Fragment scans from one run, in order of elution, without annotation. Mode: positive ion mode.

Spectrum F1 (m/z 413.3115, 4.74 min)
mz: 189.0137 95.0834 217.1948 209.0854 295.1982 328.2253
I(rel): 10000 8164 6792 5267 3935 3516

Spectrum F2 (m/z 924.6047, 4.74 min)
mz: 924.5957 146.0948 739.9833 831.4945 149.1308 890.5942 570.7800 736.4230 709.4589 907.4992
I(rel): 10000 4832 3088 1536 1327 947 909 884 739 625

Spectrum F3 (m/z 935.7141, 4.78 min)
mz: 87.0460 720.3784 631.4666
I(rel): 10000 5880 5317

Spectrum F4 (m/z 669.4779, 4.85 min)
mz: 595.2968 328.2290 143.0714 660.9601 327.2245 169.0431 365.1581
I(rel): 10000 9513 8670 6908 6758 6140 1768

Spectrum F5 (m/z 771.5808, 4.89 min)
mz: 413.2664 387.8839 414.2697 89.0603 385.3618 754.5315 86.0975 382.3039 753.5369 755.5800
I(rel): 10000 1169 991 919 876 843 571 531 358 320

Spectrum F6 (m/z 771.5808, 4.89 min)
mz: 413.2661 352.0775 665.2385 673.5760 353.2461 143.0685 184.0743 771.5757 354.2486 467.1893 228.1338 414.2711 719.5210
I(rel): 10000 1469 1318 1132 1026 1021 895 756 519 507 430 389 378

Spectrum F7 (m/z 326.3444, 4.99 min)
mz: 150.0918 309.1640 77.0389
I(rel): 10000 8132 2702

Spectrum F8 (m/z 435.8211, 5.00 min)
mz: 184.0726 104.9896 278.2101 81.0184 164.1066 135.1143 135.0803 209.1143 122.0596 99.0794 185.0743 177.1629 417.3607 331.2668 349.2708 71.0886
I(rel): 10000 2454 1641 1619 1398 1027 854 749 746 718 610 554 548 468 468 334

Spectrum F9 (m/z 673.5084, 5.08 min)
mz: 221.1727 323.2013 217.1565 213.1128 393.2622 252.1668 655.4306 423.1971 372.2287 336.3203 515.3745 357.0453 583.4393 111.1197 273.2182 289.1772
I(rel): 10000 7071 6180 5009 4370 4358 3867 3694 3268 2798 2494 2294 2138 2033 1963 1247

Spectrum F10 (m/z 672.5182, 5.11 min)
mz: 496.3930 223.1333 177.1111 391.2477 143.0686 656.0631 84.0893 87.0431 243.0754 638.4992
I(rel): 10000 7864 5539 5228 3964 3286 2913 2813 2631 1659

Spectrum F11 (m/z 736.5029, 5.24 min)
mz: 736.4926 184.0734 177.1087 617.4730 443.2952 703.3907 145.1018 505.4103
I(rel): 10000 2556 1891 1760 1052 755 562 470

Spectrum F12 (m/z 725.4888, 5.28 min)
mz: 497.2987 663.4462 432.3516 650.4534 707.4603 359.3731
I(rel): 10000 5500 4556 4089 3581 2832

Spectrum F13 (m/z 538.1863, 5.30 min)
mz: 355.0691 73.0645 281.0498 209.1158 209.0470 223.0629 173.0959 231.1371 111.1156 429.0875 281.1775 341.0150 356.0674 385.3068 267.0076 117.0905 520.3823 208.0687
I(rel): 10000 8813 6265 6182 6055 5225 4839 3403 3237 2654 2522 2411 2023 1942 1864 1499 1368 1183

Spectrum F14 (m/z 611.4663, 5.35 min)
mz: 281.0514 355.0696 223.0632 297.0821 207.0331 73.0479 489.0585 400.9848 415.0343
I(rel): 10000 6123 5259 2006 785 500 460 367 312

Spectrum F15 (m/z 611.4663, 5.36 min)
mz: 297.0825 281.0513 355.0698 223.0643 371.1012 505.0864 373.0793 299.0620 489.0572 207.0338
I(rel): 10000 9438 8472 3547 707 681 662 660 551 369

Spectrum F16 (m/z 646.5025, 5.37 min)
mz: 167.0869 131.0840 93.0712 163.1455 199.1462 125.0957 336.2588 525.9013 419.2168 449.3372 281.1001 123.1152 184.0728 71.0880 109.1029 344.2976 117.0715 358.0580
I(rel): 10000 7817 7139 6733 4839 4392 4387 4336 4297 3298 3210 2681 2261 2108 2081 2059 2057 2039

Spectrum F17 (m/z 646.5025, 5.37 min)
mz: 611.4698 476.3684 279.2271 245.2291 135.0799 311.2585 567.0835 184.0692 531.4463 231.2114 611.5275 353.2649 467.3783
I(rel): 10000 8975 7842 6782 6489 6392 5981 5654 5425 4836 4260 4199 3257

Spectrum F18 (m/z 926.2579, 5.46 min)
mz: 649.5170 281.0503 223.0624 429.0865 355.0686 371.1010 372.0976 356.0696 282.0511 702.4426 184.0744 298.0830 650.3661 324.9861 282.2465 340.0311 199.0737 363.6826
I(rel): 10000 8833 6558 6387 6113 3430 3113 2483 2173 2151 1857 1592 1405 1268 1252 1171 1127 898

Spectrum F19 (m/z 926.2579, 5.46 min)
mz: 649.5176 371.0998 445.1165 355.0658 297.0797 281.0504 493.3469 372.1024 926.2462 446.1176 436.1902 429.0900 415.0417 281.2451 742.5638 503.1064 789.1283
I(rel): 10000 8774 2966 2798 2303 2234 1970 1537 1121 1116 1098 952 665 660 639 570 337

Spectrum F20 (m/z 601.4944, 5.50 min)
mz: 601.5034 262.1794 115.0765 207.2076 503.3806 458.8658 515.9064 123.0425 137.1339 285.2174 471.3907 584.4517 293.2482 267.2128 285.2503
I(rel): 10000 3627 2840 2816 2677 1873 1692 1116 994 833 827 762 731 658 291

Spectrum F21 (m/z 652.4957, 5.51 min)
mz: 119.0848 623.3371 263.1193 309.2742 367.2378 177.1099 635.4621 131.0857 135.1126 373.1890 326.2080 491.0574 490.4546 337.2730 575.3918
I(rel): 10000 9413 9101 8050 7028 6739 6624 6509 6385 6106 5206 4427 4099 3718 3119

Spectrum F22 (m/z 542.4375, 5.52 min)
mz: 114.0661 240.0966 508.3935 73.0657 209.1611 324.2572 255.1149 81.0720
I(rel): 10000 3618 3015 2688 2664 2167 1042 916

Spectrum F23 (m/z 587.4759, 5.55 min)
mz: 297.1816 383.3242 329.3058 221.1930 231.1570 147.1133 313.2711 337.2679 403.0069 299.2523 531.3901 468.3741 239.1726 542.4466
I(rel): 10000 8861 6869 6582 5844 5838 4805 3890 3074 3044 2946 2324 2193 1058

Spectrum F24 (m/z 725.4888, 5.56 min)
mz: 184.0734 521.2490 313.2671 137.0566 367.2872 407.2548 666.4136 381.2998 277.1071
I(rel): 10000 2798 1423 1064 1010 963 872 618 439

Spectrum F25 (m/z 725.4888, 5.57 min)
mz: 184.0713 423.3076 140.0670 475.0031 392.1158 73.0747 597.4833 371.0981 680.4487 309.1734 625.4009
I(rel): 10000 3479 2896 2330 1794 872 807 772 693 502 422

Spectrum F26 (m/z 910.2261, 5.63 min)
mz: 852.5562 650.5224 649.5204 371.0997 321.2737 355.0686 875.1783 284.0234 580.1036 653.1125 579.1054 637.0997 427.3065 415.0292 155.0082 429.0884 95.0837 311.2319
I(rel): 10000 7148 2678 2094 1912 1904 1689 1588 1340 1316 1149 1076 1056 1050 971 938 883 855

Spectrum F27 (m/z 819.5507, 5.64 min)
mz: 184.0741 359.0644 647.4910 646.7792 73.0651 73.0467 460.8834 321.2385 356.0619
I(rel): 10000 2391 1704 1592 1394 1202 1190 555 414

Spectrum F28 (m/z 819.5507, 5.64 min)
mz: 357.0607 184.0732 283.0440 490.2859 430.0859 760.4710 358.0648 356.0771
I(rel): 10000 6262 5361 4812 3347 2282 2054 1882

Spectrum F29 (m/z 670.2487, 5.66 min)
mz: 355.0719 249.1823 281.0491 161.1169 223.0596 429.0829 371.1062 356.0727 385.2989 430.7586 208.0390 359.2151
I(rel): 10000 3047 2981 2410 2299 1796 1332 1201 1002 898 751 475

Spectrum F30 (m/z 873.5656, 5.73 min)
mz: 691.4698 815.4614 613.5181 86.0951 327.2831 775.5696 113.1326 107.0852 828.5499 651.5220 691.7223
I(rel): 10000 9365 4199 1536 679 569 449 404 364 329 325

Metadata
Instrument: 6560 Q-TOF LC/MS
Study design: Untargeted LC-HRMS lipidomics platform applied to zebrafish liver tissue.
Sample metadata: run type: pooled QC
Title: Lipidomics of zebrafish liver tissues
